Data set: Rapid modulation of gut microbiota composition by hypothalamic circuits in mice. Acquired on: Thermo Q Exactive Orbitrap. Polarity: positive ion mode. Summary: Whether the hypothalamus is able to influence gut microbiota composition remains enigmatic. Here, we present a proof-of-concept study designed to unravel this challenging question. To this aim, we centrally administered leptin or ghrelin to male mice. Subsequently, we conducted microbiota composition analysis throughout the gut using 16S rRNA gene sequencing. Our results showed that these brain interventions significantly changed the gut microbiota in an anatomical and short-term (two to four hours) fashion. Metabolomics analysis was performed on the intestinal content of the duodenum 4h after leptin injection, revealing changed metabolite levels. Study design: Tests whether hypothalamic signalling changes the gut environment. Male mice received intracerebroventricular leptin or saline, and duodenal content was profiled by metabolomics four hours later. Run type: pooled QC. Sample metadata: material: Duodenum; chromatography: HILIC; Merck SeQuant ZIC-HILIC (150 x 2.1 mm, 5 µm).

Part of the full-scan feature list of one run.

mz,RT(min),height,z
60.0810,13.58,2.1e5,-
591.3501,13.58,1.1e5,-
163.0712,13.63,4.1e5,-
368.2288,13.63,2.7e5,-
352.3205,13.63,9.9e4,-
532.3183,13.63,4.8e4,-
142.0862,13.63,4.7e4,-
157.0971,13.63,3.6e4,-
275.1347,13.69,8.9e5,-
387.2709,13.69,3.7e5,-
138.0581,13.69,2.8e5,-
204.0979,13.69,1.9e5,-
456.3177,13.69,1.7e5,1
608.0885,13.69,1.6e5,-
625.1158,13.69,1.3e5,-
630.0702,13.69,8.3e4,-
182.0926,13.69,5.5e4,-
204.0866,13.69,5.0e4,-
155.0814,13.69,4.7e4,-
416.2861,13.69,4.4e4,-
157.1084,13.69,3.3e4,-
134.1062,13.69,2.9e4,-
116.0817,13.74,4.4e4,-
110.0270,13.74,4.2e4,-
261.1190,13.79,3.9e5,-
220.0926,13.79,2.3e5,-
283.1009,13.79,1.9e5,-
372.2237,13.79,1.5e5,-
542.0681,13.79,8.6e4,-
517.3343,13.79,6.7e4,-
430.3021,13.79,6.2e4,-
219.1289,13.79,5.3e4,-
437.2504,13.85,4.1e5,1
329.1928,13.85,2.4e5,-
291.1296,13.85,8.3e4,-
324.0586,13.85,7.9e4,-
613.3425,13.85,5.3e4,-
268.1035,13.85,4.4e4,-
335.1558,13.85,3.8e4,-
128.0454,13.85,2.8e4,-
79.9898,13.90,7.1e5,-
374.1819,13.90,1.8e5,-
183.9746,13.90,3.4e4,-
321.1401,13.90,3.4e4,-
193.0819,13.95,1.1e6,-
137.0458,13.95,9.9e5,-
141.1134,13.95,8.6e5,-
88.0757,13.95,8.5e5,-
234.1082,13.95,7.9e5,-
227.1249,13.95,7.4e5,-
256.0901,13.95,2.9e5,-
190.0821,13.95,1.6e5,-
142.9480,13.95,1.5e5,-
560.3186,13.95,1.1e5,-
294.1292,13.95,9.3e4,-
378.1615,13.95,6.4e4,-
153.0658,13.95,3.2e4,-
152.0818,13.95,3.1e4,-
251.1851,13.95,2.8e4,-
303.1448,14.01,3.5e5,-
245.1858,14.01,2.8e5,-
387.2711,14.01,2.2e5,-
340.1976,14.01,1.8e5,-
425.2503,14.01,1.4e5,-
306.2787,14.01,5.9e4,-
345.2489,14.01,4.7e4,-
411.2344,14.01,4.5e4,-
158.9219,14.01,3.0e4,-
217.1046,14.01,2.9e4,-
154.0861,14.01,2.8e4,-
247.1035,14.06,1.1e5,-
359.2648,14.11,4.0e5,1
334.6626,14.11,1.3e5,-
114.0580,14.11,5.5e4,-
220.0927,14.17,2.8e5,-
460.3126,14.17,2.6e5,-
391.2367,14.17,9.8e4,-
158.9640,14.17,7.7e4,-
534.3030,14.17,5.2e4,-
462.2733,14.17,4.4e4,-
404.1923,14.17,3.2e4,-
405.2271,14.17,3.1e4,-
164.9300,14.17,3.0e4,-
456.2926,14.22,1.9e5,-
614.3870,14.22,1.3e5,-
363.2055,14.22,1.2e5,-
142.0264,14.22,9.3e4,-
114.0987,14.22,9.2e4,-
231.1701,14.22,8.6e4,-
209.9459,14.22,8.3e4,-
362.7587,14.22,8.1e4,-
228.6499,14.22,7.4e4,-
441.2454,14.22,7.3e4,-
417.2450,14.22,5.9e4,-
361.2081,14.22,5.4e4,-
614.8427,14.22,5.2e4,-
81.0642,14.22,5.0e4,-
398.2029,14.22,4.6e4,-
294.2271,14.22,4.2e4,-
213.9827,14.22,4.0e4,-
180.0866,14.22,3.7e4,-
83.0707,14.22,3.5e4,-
234.9563,14.22,3.3e4,-
442.2766,14.22,3.1e4,-
84.0574,14.28,4.2e5,-
62.0603,14.28,3.6e5,-
114.0626,14.28,3.2e5,-
301.1867,14.28,2.4e5,-
148.9934,14.28,1.4e5,-
545.3043,14.28,1.2e5,-
486.3033,14.28,7.1e4,-
569.2673,14.28,6.8e4,-
228.1283,14.28,6.8e4,-
482.2715,14.28,6.7e4,-
152.0220,14.28,5.5e4,-
114.0553,14.28,4.6e4,-
178.9926,14.28,4.5e4,-
196.0038,14.28,3.5e4,-
183.9651,14.28,3.4e4,-
104.0369,14.28,2.9e4,-
342.1557,14.33,4.0e5,-
107.9668,14.33,3.6e5,-
370.2081,14.33,1.1e5,-
684.2551,14.33,6.9e4,-
80.9480,14.33,6.2e4,-
96.0573,14.33,5.7e4,-
632.3391,14.33,5.0e4,-
241.0015,14.33,4.1e4,-
190.1436,14.33,4.1e4,-
110.0714,14.33,3.5e4,-
78.0460,14.33,3.4e4,-
376.3204,14.33,3.0e4,-
467.2605,14.33,3.0e4,-
90.0913,14.39,9.7e5,-
141.1134,14.39,8.8e5,-
123.0552,14.39,7.8e5,-
340.1976,14.39,5.5e5,-
136.0481,14.39,3.2e5,-
373.2554,14.39,3.0e5,-
181.9881,14.39,1.7e5,-
184.9855,14.39,1.4e5,-
90.9766,14.39,1.4e5,-
533.3282,14.39,1.4e5,-
379.2045,14.39,1.1e5,-
536.2537,14.39,1.0e5,-
110.0600,14.39,9.0e4,-
123.9408,14.39,8.8e4,-
142.9386,14.39,6.1e4,-
199.9753,14.39,5.8e4,-
506.2728,14.39,5.2e4,-
331.2336,14.39,4.8e4,-
175.9542,14.39,4.5e4,-
172.9563,14.39,4.4e4,-
192.9444,14.39,4.1e4,-
227.9254,14.39,3.6e4,-
132.0966,14.39,3.4e4,-
427.2606,14.39,3.4e4,-
165.9254,14.39,3.3e4,-
165.1023,14.39,3.0e4,-
269.1605,14.44,6.9e5,-
354.2130,14.44,2.3e5,-
274.2120,14.44,5.6e4,-
287.1169,14.49,1.1e6,-
83.0579,14.55,4.3e5,-
607.2290,14.55,1.4e5,-
326.1818,14.55,1.3e5,-
393.2237,14.55,1.1e5,-
110.0599,14.55,8.3e4,-
154.0974,14.55,6.4e4,-
384.7717,14.60,2.3e5,2
185.0707,14.66,5.4e5,-
67.0418,14.66,4.8e5,1
124.9997,14.66,4.5e5,-
561.1964,14.66,1.2e5,-
480.6539,14.66,9.7e4,-
83.0678,14.66,7.6e4,-
441.1755,14.66,7.5e4,-
405.0931,14.66,6.9e4,-
286.5969,14.66,6.5e4,-
140.0107,14.66,5.9e4,-
267.1715,14.66,3.9e4,-
71.0724,14.66,3.7e4,-
224.0272,14.66,3.3e4,-
114.0763,14.66,3.2e4,-
164.1070,14.66,2.9e4,-
76.0393,14.71,1.2e6,-
389.1207,14.71,1.1e6,1
84.0574,14.71,6.0e5,-
297.1318,14.71,5.9e5,1
83.0581,14.71,5.8e5,-
184.0802,14.71,5.4e5,-
222.0289,14.71,5.4e5,-
83.0627,14.71,5.0e5,-
94.0525,14.71,4.7e5,-
184.0843,14.71,4.3e5,-
184.0059,14.71,3.7e5,-
62.0603,14.71,3.6e5,-
83.0404,14.71,2.6e5,-
572.1870,14.71,2.3e5,-
60.0447,14.71,2.1e5,-
